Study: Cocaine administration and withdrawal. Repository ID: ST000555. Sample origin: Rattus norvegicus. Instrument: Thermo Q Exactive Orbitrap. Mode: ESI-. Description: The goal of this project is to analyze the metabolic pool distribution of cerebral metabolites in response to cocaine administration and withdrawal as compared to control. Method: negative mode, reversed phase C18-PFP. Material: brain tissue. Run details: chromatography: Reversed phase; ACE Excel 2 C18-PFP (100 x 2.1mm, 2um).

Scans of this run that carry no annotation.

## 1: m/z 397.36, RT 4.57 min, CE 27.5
#m/z,rel. int.
213.12,21.3
292.24,19.8
311.20,19.1
316.83,15.4
323.23,19.8
328.20,25.2
335.37,20.5
352.39,45.1
353.12,100.0
354.26,13.9
358.53,22.0
364.25,23.3
379.18,48.8
380.32,38.9

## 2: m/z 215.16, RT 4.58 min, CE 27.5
#m/z,rel. int.
85.09,4.7
113.03,8.3
169.12,100.0
170.06,7.6
171.11,7.6
179.05,7.2
194.99,9.2
197.21,10.2
215.17,4.3

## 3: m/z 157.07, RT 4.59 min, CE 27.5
#m/z,rel. int.
113.06,0.7
139.07,0.8
157.04,100.0

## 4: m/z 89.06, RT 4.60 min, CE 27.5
#m/z,rel. int.
88.91,100.0

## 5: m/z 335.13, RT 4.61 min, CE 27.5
#m/z,rel. int.
100.86,10.1
187.15,13.6
205.10,5.8
257.30,6.6
272.43,5.0
273.26,10.7
275.12,36.4
289.76,8.7
291.00,12.1
291.93,5.4
294.98,100.0
295.97,7.5
316.25,8.3
317.17,37.4

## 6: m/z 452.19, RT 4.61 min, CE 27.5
#m/z,rel. int.
154.01,100.0
297.19,38.5
408.09,3.1

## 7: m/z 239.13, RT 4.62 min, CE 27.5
#m/z,rel. int.
82.98,4.3
129.01,73.5
155.08,4.2
195.12,8.3
221.08,100.0
222.18,3.4

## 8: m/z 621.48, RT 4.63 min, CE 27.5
#m/z,rel. int.
535.47,100.0
536.57,30.6
559.39,77.8
560.43,21.3
577.19,3.3
603.43,49.8
604.51,14.2

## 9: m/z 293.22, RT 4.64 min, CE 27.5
#m/z,rel. int.
221.14,29.5
236.06,100.0

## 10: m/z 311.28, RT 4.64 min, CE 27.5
#m/z,rel. int.
249.19,100.0
250.31,16.7
293.29,49.7
294.24,8.8

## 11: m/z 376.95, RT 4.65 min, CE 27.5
#m/z,rel. int.
293.21,3.0
314.97,100.0
358.94,5.6

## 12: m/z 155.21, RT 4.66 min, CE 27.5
#m/z,rel. int.
98.89,0.7
107.93,0.6
111.06,2.5
112.01,1.6
113.05,1.6
124.94,2.2
127.09,12.1
128.00,1.1
136.98,5.2
139.00,1.2
141.11,0.7
146.12,2.0
146.85,1.1
155.18,100.0

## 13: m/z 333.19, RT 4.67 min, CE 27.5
#m/z,rel. int.
203.04,3.8
205.13,9.4
217.20,4.5
259.14,3.1
283.20,4.8
285.20,59.9
286.34,16.3
287.15,100.0
288.18,19.7
315.17,5.4

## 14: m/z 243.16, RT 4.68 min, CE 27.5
#m/z,rel. int.
125.04,100.0
168.99,23.6

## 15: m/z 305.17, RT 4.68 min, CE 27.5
#m/z,rel. int.
250.07,3.6
250.97,3.4
261.07,5.4
263.15,4.1
277.02,100.0
278.18,17.2
305.05,3.3

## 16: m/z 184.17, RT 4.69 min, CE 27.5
#m/z,rel. int.
57.09,14.7
88.84,52.8
97.02,13.8
111.97,9.0
123.11,10.5
137.04,11.3
138.94,100.0
141.01,43.2
143.16,14.3
152.19,8.3
155.31,8.6
164.98,67.1
167.09,11.3
167.95,10.2

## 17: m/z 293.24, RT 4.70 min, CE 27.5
#m/z,rel. int.
193.13,27.2
221.13,36.9
236.09,100.0
237.03,3.2
249.14,19.8
250.22,3.6

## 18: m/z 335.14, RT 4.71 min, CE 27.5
#m/z,rel. int.
271.32,4.3
273.18,100.0
274.30,19.4
291.23,19.6
292.35,5.0
294.87,10.8
299.12,5.2
317.17,76.4
318.27,12.5

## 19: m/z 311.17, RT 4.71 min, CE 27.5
#m/z,rel. int.
249.15,100.0
250.34,16.5
267.21,3.1
293.13,51.0
294.18,7.1

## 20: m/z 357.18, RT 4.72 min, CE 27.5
#m/z,rel. int.
297.22,3.2
313.50,22.3
314.24,100.0
339.24,17.2

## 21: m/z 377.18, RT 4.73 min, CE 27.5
#m/z,rel. int.
297.17,100.0
298.28,20.2

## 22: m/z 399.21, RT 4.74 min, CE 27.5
#m/z,rel. int.
295.04,61.1
310.31,15.0
337.20,16.0
338.14,14.9
342.00,29.4
353.22,67.7
354.13,48.3
354.98,100.0
355.71,17.8
367.25,18.6
379.95,48.7
381.19,45.7
382.28,24.1
399.09,20.2

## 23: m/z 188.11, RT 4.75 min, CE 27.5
#m/z,rel. int.
96.92,100.0
98.98,13.0
111.00,7.2
125.01,47.1
142.86,21.0
144.06,5.6
145.11,13.3
155.03,7.1
160.05,12.7
163.00,7.4
169.11,24.4
170.06,5.9
171.03,17.4
185.15,14.9

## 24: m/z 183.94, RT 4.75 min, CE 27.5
#m/z,rel. int.
68.95,9.6
88.99,80.3
91.80,5.8
109.17,17.4
121.06,9.9
123.94,6.6
124.87,8.0
138.91,100.0
140.08,14.0
152.96,10.3
155.31,7.6
164.11,5.0
165.01,48.4
166.25,8.9

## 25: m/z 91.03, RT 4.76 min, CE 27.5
#m/z,rel. int.
59.01,5.6
70.90,8.8
75.05,1.2
89.01,4.5
90.91,100.0

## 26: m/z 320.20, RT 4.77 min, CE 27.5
#m/z,rel. int.
276.14,100.0
277.31,11.1

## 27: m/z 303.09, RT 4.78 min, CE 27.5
#m/z,rel. int.
231.12,100.0
259.22,13.5

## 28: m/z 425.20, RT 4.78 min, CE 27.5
#m/z,rel. int.
362.92,12.2
381.09,100.0
382.18,23.8

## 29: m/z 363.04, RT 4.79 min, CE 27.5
#m/z,rel. int.
318.98,100.0

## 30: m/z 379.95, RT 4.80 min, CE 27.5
#m/z,rel. int.
347.96,100.0
